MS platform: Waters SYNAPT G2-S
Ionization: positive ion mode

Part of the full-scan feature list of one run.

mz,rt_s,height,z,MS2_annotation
745.4744,580,3.6e4,1,
399.3070,580,3.4e4,1,
842.5640,580,3.0e4,1,
708.4180,580,2.9e4,1,
531.3842,580,2.8e4,-,
355.2814,580,2.4e4,-,
684.4160,580,2.3e4,-,
575.4095,580,2.1e4,-,
686.4356,580,1.9e4,1,
686.3969,580,1.6e4,-,
792.5469,580,1.5e4,-,
619.4355,580,1.5e4,1,
835.6624,580,1.5e4,1,
662.4340,580,1.3e4,-,
700.4106,580,1.3e4,-,
844.5263,580,1.1e4,1,
823.5255,580,1.1e4,-,
818.6042,580,1.0e4,1,
770.5659,580,9.7e3,1,
503.3317,580,7.1e3,-,
170.0966,580,6.9e3,-,
837.6763,580,6.9e3,-,
591.3838,580,6.1e3,-,
614.4813,580,6.1e3,-,
621.4824,580,6.0e3,-,
782.6829,580,5.9e3,-,
703.5601,580,5.4e3,1,
422.3823,580,5.1e3,-,
415.2807,580,4.9e3,-,
806.4680,580,4.2e3,-,
811.5205,580,3.7e3,-,
783.5223,580,3.6e3,-,
599.4996,580,3.5e3,-,
598.4862,580,3.2e3,-,
715.5404,580,3.2e3,1,
575.2812,580,2.8e3,-,
371.2545,580,2.7e3,-,
608.3895,584,8.6e4,1,
311.2552,584,3.7e4,1,
726.4284,584,1.8e4,-,
566.3431,584,1.3e4,-,
768.4366,584,3.5e3,-,
802.5291,584,3.2e3,1,
171.1494,584,3.1e3,-,
806.5626,588,6.2e5,1,
808.5809,588,2.9e5,-,
830.5635,588,2.3e5,1,
754.5330,588,1.6e5,1,
644.3871,588,1.5e5,-,
369.3507,588,1.4e5,1,
822.5352,588,1.1e5,1,
846.5379,588,5.3e4,1,
770.5067,588,3.0e4,1,
580.3585,588,2.2e4,-,
510.3896,588,2.2e4,-,
560.3673,588,2.1e4,1,
698.4340,588,1.7e4,-,
256.2633,588,1.6e4,-,
269.2262,588,1.2e4,-,
634.4058,588,1.1e4,1,
835.6031,588,9.2e3,1,
792.5871,588,7.9e3,-,
657.3905,588,7.8e3,-,
734.4347,588,6.6e3,-,
710.4338,588,6.3e3,-,
811.5912,588,6.3e3,-,
700.4516,588,5.9e3,1,
728.5172,588,5.1e3,-,
828.4906,588,4.9e3,-,
818.5615,588,4.7e3,-,
695.4594,588,4.1e3,-,
147.1170,588,3.6e3,-,
161.1326,588,3.3e3,-,
806.0544,588,2.7e3,-,
784.5815,593,5.3e5,1,
732.5510,593,1.5e5,1,
538.3843,593,2.4e4,-,
767.5353,593,1.2e4,-,
788.5169,593,6.3e3,1,
793.5528,593,5.6e3,2,
796.5805,593,4.5e3,-,
838.5139,593,4.5e3,-,
712.4504,593,4.0e3,-,
758.5669,601,1.3e6,1,PC 34:2; C42H80NO8P [M+H]+
740.5193,610,1.2e4,1,C41H75NO8P+
781.0495,610,9.9e3,1,
762.5027,610,3.5e3,1,
780.5487,617,1.4e6,1,
796.5227,617,2.7e5,1,
721.4750,617,3.3e4,1,
844.5266,617,1.7e4,1,
828.5367,617,1.2e4,1,
737.4485,617,1.0e4,1,
552.3999,617,4.8e3,-,
597.4811,617,3.5e3,-,
848.5399,622,1.0e4,1,
788.5362,622,5.9e3,1,
826.5204,622,5.6e3,-,
810.5255,622,4.5e3,-,
755.5311,625,9.6e3,-,
782.4973,625,9.0e3,-,
814.5551,625,6.6e3,1,
788.5117,625,6.5e3,-,
836.5344,625,5.2e3,1,
703.5678,625,5.1e3,1,
802.5326,625,3.3e3,-,
759.5131,625,3.0e3,-,
810.5969,634,2.5e4,1,PC 38:4; C46H84NO8P [M+H]+
848.5546,634,5.8e3,-,
790.5541,634,5.2e3,1,
832.5779,638,1.2e4,1,
796.5813,638,6.9e3,1,
818.5639,642,3.6e3,1,
794.6009,642,2.6e3,1,
834.5975,645,6.8e4,1,PC 40:6; C48H84NO8P [M+H]+
413.2643,645,7.4e3,-,
797.5066,645,3.4e3,1,
711.5080,650,6.4e3,1,
718.6100,650,4.7e3,1,
839.5593,654,6.8e3,1,
842.5300,654,4.4e3,-,
844.5408,654,2.8e3,1,
820.5425,659,4.7e3,1,
830.5132,659,2.6e3,-,
790.5568,662,3.2e4,1,C42H80NO10P [M+H]+
812.5383,662,2.0e4,1,
828.5128,662,1.0e4,-,
772.5438,662,7.9e3,1,
816.5711,662,5.2e3,-,
643.4181,662,3.7e3,-,
701.5421,662,2.8e3,1,
816.5503,667,2.7e4,-,
838.5571,667,2.0e4,-,
804.4991,667,2.0e4,-,
794.5344,667,1.9e4,1,
818.5268,667,1.8e4,-,
824.5355,667,1.7e4,1,
814.5573,667,1.4e4,1,
802.5269,667,1.4e4,-,
836.5383,667,5.3e3,1,
822.5606,667,3.2e3,-,
847.5521,667,2.8e3,-,
815.5506,667,2.8e3,-,
760.4728,671,2.6e4,-,
312.3261,671,1.1e4,-,
764.5213,671,5.1e3,-,
717.5190,671,3.6e3,-,
441.2963,671,2.8e3,-,
662.4566,674,2.5e4,-,
664.4335,674,2.3e4,-,
828.5501,674,1.0e4,1,
687.4506,674,7.0e3,-,
778.5348,687,6.6e3,1,
217.1048,687,2.9e3,1,
629.4495,695,3.4e3,-,
613.4784,695,2.8e3,-,
746.5673,699,2.5e3,1,
708.5091,702,8.8e4,1,
663.4512,702,5.6e4,1,
685.4335,702,4.3e4,1,
701.4074,702,2.2e4,1,
804.5505,707,5.1e4,1,PC 38:7; C46H78NO8P [M+H]+
826.5329,707,2.0e4,1,C46H78NO8P [M+Na]+
842.5074,707,1.1e4,1,
772.5818,707,5.0e3,1,C43H83NO8P+
705.4838,707,4.5e3,-,
689.5087,707,4.1e3,-,
800.5161,707,2.9e3,1,
830.5662,711,6.1e4,1,
836.6132,711,5.2e3,1,
469.3269,711,2.8e3,-,
754.5341,715,3.4e3,1,
810.5978,724,7.7e4,1,PC 38:4; C46H84NO8P [M+H]+
848.5541,724,2.0e4,1,
793.5550,739,2.7e3,-,
792.5514,752,5.2e3,-,
780.5504,756,7.2e4,1,C44H78NO8P [M+H]+
802.5326,756,3.0e4,1,C44H78NO8P [M+Na]+
818.5068,756,1.5e4,1,
752.5168,759,3.2e3,1,
756.5507,764,6.4e4,1,PC 34:3; C42H78NO8P [M+H]+
730.5352,764,7.7e3,1,
731.5368,764,3.0e3,-,
806.5664,767,4.0e5,1,PC 38:6; C46H80NO8P [M+H]+
833.5847,767,3.0e4,-,
694.6111,788,3.2e3,-,
124.0872,792,1.4e4,-,
103.9558,796,2.8e4,-,
144.9823,796,1.5e4,-,
105.9540,796,1.3e4,-,
722.6407,796,6.6e3,-,
146.9803,796,6.4e3,-,
359.2397,796,5.0e3,-,
229.1410,796,4.3e3,-,
715.5395,801,2.7e4,1,
703.5554,801,3.7e3,1,
230.1405,801,2.7e3,-,
701.5251,801,2.7e3,-,
782.5656,804,9.2e5,1,C42H82NNaO8P+
808.5801,804,9.2e5,1,
804.5485,804,5.3e5,1,
828.5483,804,5.0e5,1,
786.5976,804,4.2e5,1,PC 36:2; C44H84NO8P [M+H]+
830.5622,804,4.2e5,1,
760.5821,804,3.2e5,1,PC 34:1; C42H82NO8P [M+H]+
844.5223,804,2.4e5,-,
824.5532,804,1.7e5,-,
756.5502,804,1.4e5,1,
798.5379,804,1.2e5,1,
778.5325,804,9.7e4,1,
834.5937,804,4.8e4,1,
780.5474,804,4.0e4,-,
734.5663,804,3.6e4,1,
766.5319,804,3.5e4,1,
792.5481,804,3.2e4,1,
790.5338,804,2.6e4,1,
812.6115,804,2.6e4,1,
769.4751,804,2.0e4,-,
770.5657,804,1.9e4,-,
788.5165,804,1.9e4,1,
768.5494,804,1.7e4,1,
762.5012,804,1.5e4,1,
812.5157,804,1.3e4,-,
814.5302,804,1.3e4,1,
813.6803,804,1.3e4,1,
738.5017,804,1.3e4,1,
796.5097,804,1.3e4,-,
818.5616,804,1.2e4,-,
803.5366,804,1.2e4,-,
184.0733,804,1.2e4,-,
818.5058,804,9.5e3,-,
787.4606,804,8.8e3,-,
785.4488,804,8.8e3,1,
730.5369,804,7.2e3,-,
544.2653,804,6.5e3,-,
625.5153,804,5.3e3,1,
832.5186,804,3.4e3,-,
764.5189,809,4.4e4,1,PE 38:6; C43H74NO8P [M+H]+
740.5183,809,1.3e4,1,
742.5334,809,1.1e4,1,
716.5194,809,1.0e4,1,
623.5002,809,7.9e3,-,
787.6648,809,6.2e3,1,
815.6930,809,6.1e3,-,
703.5704,809,5.0e3,-,
599.5014,809,4.3e3,-,
575.5003,809,3.9e3,1,
627.5319,809,3.4e3,-,
601.5143,809,3.1e3,-,
145.9812,809,2.7e3,-,
141.9588,813,1.8e4,-,
108.9617,813,6.2e3,-,
109.9693,813,4.8e3,-,
335.1654,813,4.2e3,-,
115.9796,813,2.7e3,-,
113.9640,817,8.4e4,1,
111.9686,817,4.0e3,-,
241.8836,822,1.3e4,-,
213.8888,822,9.6e3,1,
184.8851,822,4.4e3,-,
131.9303,825,8.0e3,-,
133.9282,825,3.6e3,-,
138.9900,834,2.8e3,-,
258.8857,834,2.7e3,-,
275.8882,842,2.6e3,-,
262.8570,845,3.9e3,1,
229.1407,866,3.9e3,-,
